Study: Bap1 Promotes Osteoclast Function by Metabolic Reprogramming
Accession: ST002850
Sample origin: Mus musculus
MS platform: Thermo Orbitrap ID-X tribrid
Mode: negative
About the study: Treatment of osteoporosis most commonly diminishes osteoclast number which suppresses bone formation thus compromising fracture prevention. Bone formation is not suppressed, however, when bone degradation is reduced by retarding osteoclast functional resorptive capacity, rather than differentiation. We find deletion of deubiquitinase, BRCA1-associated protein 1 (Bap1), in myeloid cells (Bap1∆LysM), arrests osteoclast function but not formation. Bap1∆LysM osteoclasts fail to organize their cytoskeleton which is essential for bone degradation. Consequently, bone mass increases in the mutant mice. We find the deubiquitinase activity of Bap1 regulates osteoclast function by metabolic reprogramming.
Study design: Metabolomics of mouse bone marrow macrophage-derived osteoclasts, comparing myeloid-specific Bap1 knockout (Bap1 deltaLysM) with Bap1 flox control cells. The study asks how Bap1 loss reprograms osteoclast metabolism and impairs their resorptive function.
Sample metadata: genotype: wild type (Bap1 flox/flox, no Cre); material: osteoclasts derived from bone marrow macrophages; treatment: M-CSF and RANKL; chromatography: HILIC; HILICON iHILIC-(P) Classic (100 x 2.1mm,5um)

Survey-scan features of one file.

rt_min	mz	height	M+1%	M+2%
6.38	251.004	1.0e4	-	-
6.38	154.947	8.8e3	-	-
6.38	194.906	7.7e3	-	-
6.38	91.040	7.5e3	-	-
6.38	161.045	7.2e3	-	-
6.38	251.079	6.1e3	-	-
6.38	256.130	6.0e3	-	-
6.38	269.089	5.8e3	-	-
6.38	279.233	5.5e3	-	-
6.38	371.649	4.6e3	-	-
6.38	170.997	4.4e3	-	-
6.38	384.225	4.2e3	-	-
6.38	141.020	4.0e3	-	-
6.38	232.925	3.5e3	-	-
6.38	160.025	3.3e3	-	-
6.38	140.986	3.0e3	-	-
6.38	250.008	2.9e3	-	-
6.38	77.015	2.9e3	-	-
6.38	457.254	2.7e3	-	-
6.38	235.954	2.4e3	-	-
6.38	245.093	2.3e3	-	-
6.38	328.981	2.3e3	-	-
6.38	448.043	2.2e3	-	-
6.38	144.020	2.0e3	-	-
6.38	192.991	1.8e3	-	-
6.38	201.113	1.7e3	-	-
6.38	105.046	1.7e3	-	-
6.38	599.799	1.7e3	-	-
6.38	99.009	1.5e3	-	-
6.41	128.035	4.1e4	-	-
6.41	101.024	2.9e4	-	-
6.41	253.050	2.8e4	-	-
6.41	100.986	1.4e4	-	-
6.41	103.040	6.9e3	-	-
6.41	119.025	5.7e3	-	-
6.41	255.230	5.1e3	-	-
6.41	388.219	2.9e3	-	-
6.41	111.056	2.6e3	-	-
6.41	157.051	2.5e3	-	-
6.41	120.045	1.9e3	-	-
6.41	107.934	1.9e3	-	-
6.41	259.119	1.5e3	-	-
6.41	148.052	1.5e3	-	-
6.44	99.020	1.9e4	-	-
6.44	75.009	1.7e4	-	-
6.44	95.980	1.6e4	-	-
6.44	185.057	8.1e3	-	-
6.44	133.014	6.6e3	-	-
6.44	116.046	5.9e3	-	-
6.44	81.046	3.9e3	-	-
6.44	141.067	3.6e3	-	-
6.44	171.066	2.6e3	-	-
6.44	141.031	2.5e3	-	-
6.44	74.026	2.3e3	-	-
6.44	97.029	1.8e3	-	-
6.44	113.055	1.5e3	-	-
6.47	203.067	2.1e4	-	-
6.47	93.001	1.3e4	-	-
6.47	214.042	9.9e3	-	-
6.47	211.001	8.6e3	-	-
6.47	96.009	6.4e3	-	-
6.47	214.056	6.2e3	-	-
6.47	159.030	4.5e3	-	-
6.47	110.025	4.1e3	-	-
6.47	274.141	4.1e3	-	-
6.47	370.209	2.6e3	-	-
6.47	138.056	1.5e3	-	-
6.50	236.031	2.1e4	-	-
6.50	171.041	1.5e4	-	-
6.50	239.034	1.5e4	-	-
6.50	189.052	1.2e4	-	-
6.50	201.099	1.0e4	-	-
6.50	481.281	9.6e3	-	-
6.50	152.996	8.8e3	-	-
6.50	140.012	8.5e3	-	-
6.50	400.219	6.7e3	26	-
6.50	215.046	5.1e3	-	-
6.50	426.248	4.5e3	-	-
6.50	240.045	2.2e3	-	-
6.50	422.206	2.1e3	-	-
6.53	258.039	1.4e4	-	-
6.53	280.050	8.8e3	-	-
6.53	481.276	6.4e3	-	-
6.53	173.093	4.7e3	-	-
6.53	274.105	3.1e3	-	-
6.53	610.063	2.9e3	-	-
6.53	555.273	2.2e3	-	-
6.56	128.035	3.2e4	-	-
6.56	312.026	2.6e4	-	-
6.56	80.965	7.1e3	-	-
6.56	122.907	6.8e3	-	-
6.56	421.008	5.2e3	-	-
6.56	140.917	5.1e3	-	-
6.56	326.988	2.5e3	-	-
6.56	304.527	1.9e3	-	-
6.59	307.115	2.2e4	-	-
6.59	236.903	7.0e3	-	-
6.59	507.977	6.6e3	-	-
6.59	405.090	5.6e3	-	-
6.59	315.179	5.2e3	-	-
